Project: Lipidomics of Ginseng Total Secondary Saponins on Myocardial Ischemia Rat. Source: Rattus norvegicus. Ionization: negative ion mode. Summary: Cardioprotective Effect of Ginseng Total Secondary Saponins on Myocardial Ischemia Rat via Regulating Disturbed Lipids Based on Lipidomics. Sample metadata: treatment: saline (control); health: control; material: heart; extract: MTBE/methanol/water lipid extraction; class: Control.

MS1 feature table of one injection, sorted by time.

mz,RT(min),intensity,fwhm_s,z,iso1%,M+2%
662.608,13.55,7.6e3,5,1,47,-
757.622,13.55,5.3e3,6,-,-,-
1102.702,13.55,4.5e3,4,-,-,-
1019.715,13.55,3.6e3,8,-,-,-
742.499,13.55,2.8e3,15,-,-,-
972.735,13.56,1.5e4,6,1,59,-
888.669,13.56,1.4e4,7,1,51,-
1190.770,13.56,1.2e4,14,1,31,-
737.573,13.56,6.9e3,6,1,49,-
812.616,13.56,5.6e3,5,-,-,-
509.370,13.56,5.2e3,4,-,-,-
1008.711,13.56,5.2e3,5,1,85,-
828.577,13.56,4.8e3,8,1,46,-
786.601,13.56,4.0e3,5,-,-,-
722.630,13.56,3.7e3,7,-,-,-
923.583,13.56,2.0e3,6,-,-,-
1000.737,13.58,1.3e4,6,1,59,-
828.553,13.58,9.2e3,7,-,-,-
838.592,13.58,4.9e3,18,-,-,-
850.559,13.58,3.9e3,13,-,-,-
788.544,13.58,3.5e3,6,-,-,-
1026.754,13.60,7.0e3,15,1,63,-
940.644,13.60,1.9e3,11,-,-,-
872.681,13.61,9.1e3,5,1,40,-
677.496,13.61,6.7e3,32,-,-,-
940.701,13.61,4.7e3,7,-,-,-
847.694,13.61,4.1e3,4,-,-,-
982.671,13.61,4.0e3,5,-,-,-
739.510,13.61,3.2e3,7,-,-,-
610.418,13.61,2.0e3,16,-,-,-
917.649,13.63,1.4e4,7,1,40,23
1011.640,13.63,1.2e4,8,-,-,-
463.838,13.63,1.1e4,6,2,38,-
1063.654,13.63,1.1e4,10,1,53,-
898.700,13.63,9.9e3,7,1,43,-
976.737,13.63,5.4e3,6,1,61,-
860.749,13.63,5.4e3,6,-,-,-
876.647,13.63,5.0e3,10,1,68,-
953.693,13.63,4.3e3,8,-,-,-
1079.627,13.63,4.3e3,12,-,-,-
666.572,13.63,4.2e3,6,-,-,-
859.429,13.63,3.7e3,4,3,233,-
860.794,13.63,3.2e3,7,-,-,-
859.333,13.63,2.9e3,4,2,156,-
860.606,13.63,2.9e3,6,-,-,-
966.690,13.63,2.7e3,7,-,-,-
859.420,13.63,2.5e3,6,2,130,-
859.972,13.63,2.0e3,6,2,100,-
860.938,13.63,2.0e3,4,-,-,-
860.077,13.63,1.8e3,6,-,-,-
859.376,13.63,1.7e3,6,-,-,-
859.182,13.63,1.7e3,5,-,-,-
859.120,13.63,1.7e3,6,3,199,-
860.340,13.63,1.7e3,5,-,-,-
799.669,13.65,1.4e4,7,1,51,-
860.732,13.65,6.3e3,6,1,26,-
1076.771,13.65,5.5e3,6,-,-,-
860.758,13.65,5.2e3,7,-,-,-
944.673,13.65,5.1e3,7,-,-,-
860.776,13.65,4.1e3,7,-,-,-
860.847,13.65,3.2e3,5,-,-,-
860.821,13.65,3.2e3,5,-,-,-
859.353,13.65,3.1e3,6,2,132,-
860.812,13.65,3.1e3,5,-,-,-
860.865,13.65,2.7e3,4,-,-,-
859.917,13.65,2.6e3,7,2,53,-
860.881,13.65,2.6e3,6,-,-,-
859.997,13.65,2.6e3,5,-,-,-
859.366,13.65,2.2e3,4,1,81,-
666.621,13.65,2.2e3,8,-,-,-
859.936,13.65,2.1e3,6,2,85,-
860.986,13.65,1.8e3,8,-,-,-
859.271,13.65,1.7e3,6,-,-,-
859.206,13.65,1.3e3,5,-,-,-
860.354,13.65,1.2e3,8,2,166,-
692.587,13.67,6.8e3,6,-,-,-
918.621,13.67,3.7e3,7,-,-,-
859.948,13.67,2.7e3,5,2,66,-
859.393,13.67,2.6e3,7,2,117,-
859.909,13.67,2.5e3,6,1,85,-
859.068,13.67,1.7e3,6,3,182,-
656.574,13.68,1.3e4,7,1,31,32
1052.769,13.68,1.0e4,11,1,73,-
710.630,13.68,8.1e3,6,-,-,-
1012.641,13.68,6.8e3,9,-,-,-
859.454,13.68,3.6e3,6,3,195,-
861.274,13.68,1.3e3,7,-,-,-
1007.732,13.70,7.4e3,5,1,91,-
696.614,13.70,5.3e3,7,-,-,-
868.604,13.70,3.7e3,8,-,-,-
927.651,13.70,3.4e3,12,-,-,-
698.630,13.70,3.3e3,11,-,-,-
858.695,13.70,3.3e3,5,-,-,-
876.663,13.70,3.1e3,7,-,-,-
1032.757,13.72,1.3e4,7,1,49,-
736.645,13.72,8.0e3,8,-,-,-
684.587,13.72,6.8e3,8,1,60,-
700.604,13.72,5.0e3,7,-,-,-
1131.641,13.72,2.6e3,6,-,-,-
646.600,13.72,1.1e3,7,-,-,-
